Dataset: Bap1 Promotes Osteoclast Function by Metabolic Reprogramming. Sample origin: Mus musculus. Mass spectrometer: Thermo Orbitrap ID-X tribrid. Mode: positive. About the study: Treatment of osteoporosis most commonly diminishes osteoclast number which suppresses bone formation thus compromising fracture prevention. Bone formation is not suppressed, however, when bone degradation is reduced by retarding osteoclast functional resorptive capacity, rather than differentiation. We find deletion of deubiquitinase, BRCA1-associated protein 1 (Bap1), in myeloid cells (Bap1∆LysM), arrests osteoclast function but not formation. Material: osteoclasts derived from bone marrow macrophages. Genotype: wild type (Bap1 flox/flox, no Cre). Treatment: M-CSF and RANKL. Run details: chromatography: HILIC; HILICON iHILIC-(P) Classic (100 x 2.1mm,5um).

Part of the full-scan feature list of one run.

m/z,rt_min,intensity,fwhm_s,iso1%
169.097,0.23,1.0e4,38,-
180.102,0.23,9.9e3,31,-
152.107,0.23,9.9e3,36,-
186.112,0.23,9.3e3,38,-
158.118,0.23,9.0e3,11,-
180.138,0.23,8.6e3,25,-
192.088,0.23,7.9e3,36,-
633.419,0.23,7.5e3,15,-
150.077,0.23,7.3e3,36,-
186.149,0.23,6.7e3,25,-
241.155,0.23,6.6e3,38,-
199.108,0.23,6.3e3,15,-
184.133,0.23,6.2e3,36,-
140.071,0.23,6.0e3,36,-
150.066,0.23,5.7e3,8,-
164.107,0.23,5.6e3,38,-
213.095,0.23,5.1e3,17,-
195.113,0.23,4.8e3,15,-
165.077,0.23,4.5e3,9,-
102.128,0.26,6.9e4,19,-
159.113,0.26,1.4e4,38,-
178.123,0.26,1.2e4,38,-
254.140,0.26,7.0e3,17,-
108.081,0.26,6.6e3,36,-
165.102,0.26,6.0e3,38,-
104.071,0.30,6.6e4,11,-
360.238,0.30,6.9e3,17,-
276.180,0.30,6.0e3,9,-
161.096,0.30,5.5e3,38,-
168.102,0.30,4.7e3,27,-
194.084,0.33,2.1e4,23,-
142.061,0.33,1.6e4,36,-
268.104,0.33,1.1e4,38,-
150.091,0.33,8.1e3,36,-
210.087,0.33,7.5e3,30,-
137.107,0.33,7.1e3,40,-
249.196,0.33,6.6e3,32,-
344.228,0.33,6.2e3,34,-
160.087,0.33,4.3e3,17,-
270.170,0.33,3.7e3,11,-
115.087,0.36,3.3e4,42,-
122.081,0.36,2.3e4,50,-
111.067,0.36,1.8e4,38,-
225.135,0.36,1.5e4,40,-
177.127,0.36,9.3e3,34,-
194.104,0.36,8.0e3,19,-
253.180,0.36,7.3e3,28,-
275.277,0.36,6.3e3,30,-
103.131,0.36,6.2e3,25,-
135.055,0.36,6.2e3,36,-
269.137,0.36,5.4e3,19,-
223.133,0.36,5.3e3,13,-
151.123,0.36,5.2e3,36,-
224.165,0.36,4.3e3,25,-
402.248,0.36,3.7e3,19,-
123.080,0.39,8.3e4,8,-
198.149,0.39,2.8e4,38,-
152.071,0.39,2.6e4,40,-
92.039,0.39,1.2e4,13,-
193.134,0.39,8.5e3,38,-
187.108,0.39,7.4e3,36,-
164.082,0.39,6.5e3,25,-
182.154,0.39,5.6e3,34,-
645.412,0.39,5.2e3,9,-
172.097,0.39,4.6e3,19,-
89.060,0.39,4.2e3,36,-
350.326,0.39,3.8e3,11,-
167.107,0.39,3.6e3,13,-
171.113,0.42,1.5e5,30,10
207.124,0.42,9.3e4,28,-
247.167,0.42,6.6e4,39,-
141.113,0.42,6.3e4,13,-
104.107,0.42,2.6e4,15,-
151.096,0.42,1.3e4,27,-
338.342,0.42,1.3e4,36,-
123.067,0.42,1.3e4,36,-
139.050,0.42,9.4e3,36,-
190.097,0.42,8.6e3,36,-
302.196,0.42,8.3e3,23,-
93.034,0.42,7.2e3,17,-
300.202,0.42,7.2e3,36,-
127.050,0.42,6.4e3,38,-
191.143,0.42,4.7e3,25,-
255.120,0.42,3.9e3,23,-
136.062,0.45,7.5e4,27,7
107.060,0.45,1.9e4,43,-
190.107,0.45,1.6e4,36,-
181.122,0.45,1.1e4,38,-
148.087,0.45,1.0e4,36,-
338.217,0.45,7.4e3,34,-
318.300,0.45,7.3e3,19,-
262.165,0.45,6.9e3,17,-
300.129,0.45,6.2e3,32,-
90.021,0.45,5.8e3,27,-
246.243,0.45,4.8e3,23,-
149.096,0.45,4.1e3,11,-
105.040,0.45,3.7e3,10,-
90.055,0.48,2.0e4,46,-
143.082,0.48,1.3e4,38,-
131.048,0.48,7.6e3,27,-
133.076,0.48,6.9e3,34,-
231.143,0.48,5.4e3,28,-
250.144,0.48,5.3e3,21,-
179.093,0.48,4.8e3,25,-
301.164,0.48,4.7e3,13,-
123.100,0.52,3.0e4,52,-
111.080,0.52,1.6e4,27,-
167.081,0.52,9.7e3,40,-
103.956,0.52,8.1e3,36,-
188.128,0.52,6.9e3,34,-
237.123,0.52,5.6e3,28,-
234.206,0.52,4.9e3,19,-
165.113,0.55,4.3e4,38,-
106.053,0.55,3.1e4,38,-
124.076,0.55,2.7e4,40,-
214.144,0.55,2.4e4,40,-
134.071,0.55,1.7e4,40,-
126.066,0.55,1.4e4,38,-
244.191,0.55,1.3e4,40,-
186.124,0.55,7.4e3,27,-
147.055,0.55,7.0e3,34,-
133.101,0.55,6.4e3,28,-
255.195,0.55,4.9e3,13,-
134.096,0.55,4.4e3,11,-
99.055,0.58,7.1e4,15,-
170.118,0.58,3.6e4,40,-
127.073,0.58,3.6e4,38,-
130.159,0.58,2.7e4,40,-
290.269,0.58,2.0e4,46,-
101.060,0.58,1.3e4,40,-
513.945,0.58,8.4e3,32,-
210.112,0.58,6.5e3,25,-
142.123,0.58,4.9e3,11,-
438.270,0.58,4.8e3,17,-
106.065,0.58,4.6e3,13,-
369.189,0.58,4.2e3,23,-
202.180,0.61,3.8e4,41,-
234.077,0.61,3.3e4,38,-
228.196,0.61,2.8e4,46,-
194.118,0.61,1.4e4,38,-
213.113,0.61,8.5e3,36,-
129.066,0.61,8.1e3,40,-
131.070,0.61,7.2e3,15,-
169.076,0.61,6.6e3,32,-
241.143,0.61,6.5e3,34,-
100.112,0.61,6.4e3,38,-
224.128,0.61,6.0e3,15,-
183.113,0.61,5.3e3,38,-
134.081,0.61,5.2e3,23,-
92.038,0.64,1.1e4,23,-
199.180,0.64,9.4e3,40,-
267.159,0.64,9.4e3,38,-
200.128,0.64,9.0e3,36,-
206.154,0.64,7.6e3,32,-
126.074,0.64,6.8e3,34,-
228.123,0.64,6.7e3,23,-
239.128,0.64,5.4e3,28,-
173.128,0.64,5.3e3,11,-
230.140,0.68,3.5e4,38,-
85.076,0.68,2.7e4,8,-
112.051,0.68,1.7e4,40,-
329.157,0.68,1.1e4,32,-
129.077,0.68,1.1e4,36,-
185.092,0.68,1.1e4,36,-
153.077,0.68,7.1e3,36,-
150.066,0.68,6.9e3,17,-
262.238,0.68,6.5e3,17,-
92.033,0.68,6.5e3,32,-
147.080,0.68,4.8e3,11,-
123.055,0.71,1.5e5,9,-
207.124,0.71,9.3e4,7,12
176.093,0.71,5.8e4,40,-
222.149,0.71,1.8e4,41,-
111.080,0.71,1.6e4,11,-
116.107,0.71,1.5e4,36,-
239.149,0.71,1.4e4,40,-
168.077,0.71,1.3e4,38,-
139.095,0.71,1.3e4,36,-
197.117,0.71,7.0e3,36,-
151.112,0.71,6.7e3,23,-
388.254,0.71,6.6e3,17,-
405.200,0.71,6.5e3,27,-
154.061,0.71,5.6e3,36,-
319.166,0.71,3.8e3,23,-
105.045,0.74,8.2e4,40,-
125.071,0.74,8.2e4,17,-
104.071,0.74,8.2e4,26,-
136.062,0.74,7.8e4,25,-
88.112,0.74,3.0e4,40,-
108.068,0.74,1.5e4,39,-
386.254,0.74,1.2e4,36,-
137.071,0.74,9.9e3,23,-
144.984,0.74,8.3e3,15,-
157.086,0.74,7.9e3,34,-
231.124,0.74,7.9e3,36,-
392.228,0.74,7.6e3,36,-
258.170,0.74,4.9e3,30,-
133.063,0.77,3.5e4,48,-
116.143,0.77,2.6e4,39,-
276.196,0.77,1.2e4,42,-
141.091,0.77,1.2e4,40,-
130.109,0.77,1.1e4,38,-
109.065,0.77,9.1e3,17,-
124.084,0.77,8.7e3,34,-
165.091,0.77,6.5e3,36,-
125.060,0.77,6.1e3,34,-
336.202,0.80,2.0e4,7,-
383.218,0.80,1.4e4,15,-
365.207,0.80,1.3e4,7,-
215.128,0.80,1.1e4,9,-
837.575,0.83,1.7e5,8,-
839.590,0.83,1.2e5,7,-
764.543,0.83,1.2e5,7,40
858.527,0.83,1.1e5,8,54
819.565,0.83,1.0e5,7,75
807.565,0.83,9.3e4,8,-
821.533,0.83,7.6e4,7,65
809.580,0.83,6.1e4,7,-
789.575,0.83,5.9e4,7,-
809.544,0.83,5.5e4,7,-
826.559,0.83,4.8e4,8,-
752.523,0.83,4.2e4,12,-
763.560,0.83,3.9e4,7,-
867.516,0.83,3.5e4,7,-
851.589,0.83,3.5e4,7,-
852.574,0.83,3.4e4,7,-
778.559,0.83,3.1e4,7,-
800.543,0.83,2.9e4,7,-
819.595,0.83,1.9e4,7,-
821.580,0.86,1.6e5,8,53
811.560,0.86,1.5e5,8,-
834.528,0.86,1.3e5,8,56
387.289,0.86,1.1e5,10,-
575.309,0.86,1.1e5,7,43
356.262,0.86,1.1e5,7,15
835.560,0.86,9.9e4,7,-
794.552,0.86,9.8e4,7,-
547.314,0.86,9.6e4,8,-
627.535,0.86,9.5e4,8,47
798.584,0.86,9.0e4,7,-
783.565,0.86,8.8e4,7,-
823.595,0.86,8.5e4,8,53
512.277,0.86,7.7e4,7,-
358.277,0.86,7.7e4,8,-
576.330,0.86,7.4e4,7,-
577.519,0.86,7.0e4,7,-
824.543,0.86,6.4e4,8,47
530.288,0.86,6.3e4,7,-
786.528,0.86,6.2e4,12,-
372.293,0.86,5.9e4,7,-
827.591,0.86,5.0e4,7,-
808.512,0.86,4.9e4,8,-
785.515,0.86,4.4e4,7,-
850.559,0.86,4.0e4,7,66
337.274,0.86,4.0e4,8,-
550.314,0.86,3.5e4,7,-
571.314,0.86,3.3e4,7,-
853.605,0.86,2.7e4,7,-
389.269,0.86,2.7e4,7,-
93.174,0.86,2.0e4,7,-
574.314,0.88,1.8e5,7,-
762.528,0.88,1.6e5,8,52
557.288,0.88,1.6e5,7,-
930.605,0.88,1.2e5,8,47
928.591,0.88,1.1e5,8,50
493.293,0.88,8.7e4,7,33
559.303,0.88,7.8e4,7,-
542.196,0.88,7.4e4,7,-
900.559,0.88,5.6e4,8,-
784.512,0.88,4.9e4,7,-
880.591,0.88,4.8e4,8,-
528.329,0.88,4.6e4,7,-
760.512,0.88,4.5e4,8,-
452.222,0.88,4.2e4,8,-
926.575,0.88,4.2e4,8,-
835.596,0.88,2.3e4,7,-
804.575,0.88,2.3e4,7,-
378.239,0.91,1.4e5,7,-
546.356,0.91,1.2e5,8,39
590.382,0.91,1.0e5,8,-
297.242,0.91,9.7e4,7,-
392.185,0.91,9.6e4,8,31
518.324,0.91,7.9e4,8,-
548.335,0.91,7.1e4,7,-
118.065,0.91,6.2e4,10,-
574.387,0.91,6.0e4,7,-
544.340,0.91,4.4e4,8,-
618.413,0.91,4.0e4,7,-
817.445,0.91,3.5e4,7,-
400.244,0.91,3.3e4,16,-
295.227,0.91,3.3e4,12,-
798.528,0.91,3.1e4,7,-
357.148,0.91,3.0e4,7,-
121.101,0.91,2.9e4,19,-
137.096,0.91,2.3e4,50,-
169.086,0.91,2.2e4,12,-
233.117,0.94,1.6e5,7,-
441.307,0.94,1.2e5,7,-
251.128,0.94,1.1e5,7,-
344.218,0.94,1.1e5,7,-
562.350,0.94,8.8e4,8,-
350.207,0.94,8.6e4,7,-
455.323,0.94,8.4e4,7,-
682.450,0.94,6.9e4,7,-
572.298,0.94,6.6e4,7,-
362.210,0.94,5.2e4,7,-
132.056,0.94,4.2e4,48,-
166.086,0.94,4.0e4,7,-
194.085,0.94,3.5e4,13,-
510.292,0.94,3.3e4,8,-
255.159,0.94,3.0e4,8,-
195.123,0.94,2.2e4,50,-
417.234,0.97,1.1e5,12,-
401.239,0.97,1.0e5,10,-
361.274,0.97,9.7e4,12,-
449.242,0.97,8.8e4,13,-
498.329,0.97,7.1e4,7,-
341.305,0.97,3.7e4,10,-
86.096,0.97,2.3e4,52,-
316.187,0.99,7.7e4,10,-
392.254,1.05,1.8e5,10,-
328.223,1.05,1.2e5,8,-
458.235,1.08,1.5e5,12,-
772.621,1.11,1.8e5,12,54
764.559,1.11,1.7e5,18,69
105.070,1.11,1.4e5,12,-
486.292,1.11,1.3e5,15,-
87.063,1.11,1.2e5,5,-
84.285,1.11,1.2e5,10,-
90.066,1.11,1.0e5,5,-
804.589,1.11,7.9e4,13,-
89.954,1.11,7.2e4,7,-
532.304,1.13,1.5e5,8,-
742.575,1.13,1.3e5,8,-
864.647,1.13,1.2e5,12,-
217.107,1.13,1.2e5,7,-
84.621,1.13,7.8e4,8,-
482.288,1.13,7.4e4,10,-
267.180,1.16,1.8e5,8,-
716.559,1.16,1.5e5,7,-
321.148,1.16,1.5e5,7,-
228.196,1.16,1.5e5,8,-
84.510,1.16,1.2e5,12,-
729.526,1.16,9.6e4,10,-
547.287,1.16,7.6e4,7,-
89.843,1.16,6.8e4,12,-
316.285,1.16,6.8e4,10,-
678.471,1.19,1.7e5,15,37
676.455,1.19,1.7e5,10,-
648.424,1.19,1.6e5,7,-
468.282,1.19,1.5e5,12,-
460.277,1.19,1.4e5,13,-
410.175,1.19,1.3e5,8,-
500.308,1.19,1.0e5,15,-
702.507,1.19,8.9e4,8,-
314.342,1.19,8.5e4,7,-
460.382,1.22,1.7e5,7,-
146.118,1.22,1.6e5,7,-
371.229,1.22,1.6e5,12,-
636.424,1.22,1.2e5,7,-
385.245,1.22,1.2e5,20,-
190.053,1.22,1.1e5,7,-
401.240,1.22,1.0e5,8,-
445.233,1.22,9.8e4,12,-
375.224,1.22,9.8e4,17,-
580.397,1.22,9.4e4,7,-
104.037,1.22,6.8e4,23,-
330.202,1.25,1.8e5,8,-
304.187,1.25,1.4e5,12,-
620.392,1.25,1.4e5,8,-
442.266,1.25,1.1e5,10,-
86.096,1.25,9.3e4,8,-
247.166,1.25,9.0e4,10,-
580.361,1.25,8.7e4,12,-
215.126,1.25,7.3e4,7,-
447.227,1.27,1.6e5,10,-
566.455,1.27,1.6e5,7,-
501.303,1.27,1.4e5,13,-
424.342,1.27,1.4e5,7,-
217.155,1.27,1.3e5,7,-
440.250,1.27,1.0e5,20,-
510.304,1.27,8.9e4,10,-
446.261,1.27,8.0e4,13,-
202.086,1.27,7.5e4,7,-
498.239,1.27,7.3e4,7,-
233.150,1.30,1.5e5,8,-
170.118,1.30,1.4e5,8,-
146.027,1.30,1.2e5,7,-
506.360,1.30,1.2e5,5,-
131.082,1.30,1.1e5,5,-
329.316,1.30,1.1e5,7,-
729.378,1.30,9.7e4,7,-
446.225,1.30,7.7e4,7,-
539.319,1.30,7.7e4,13,-
577.334,1.30,7.0e4,8,-
413.239,1.33,1.6e5,12,-
382.197,1.33,6.0e4,7,-
326.208,1.33,5.9e4,8,-
187.144,1.36,1.1e5,7,-
728.394,1.39,1.8e5,8,-
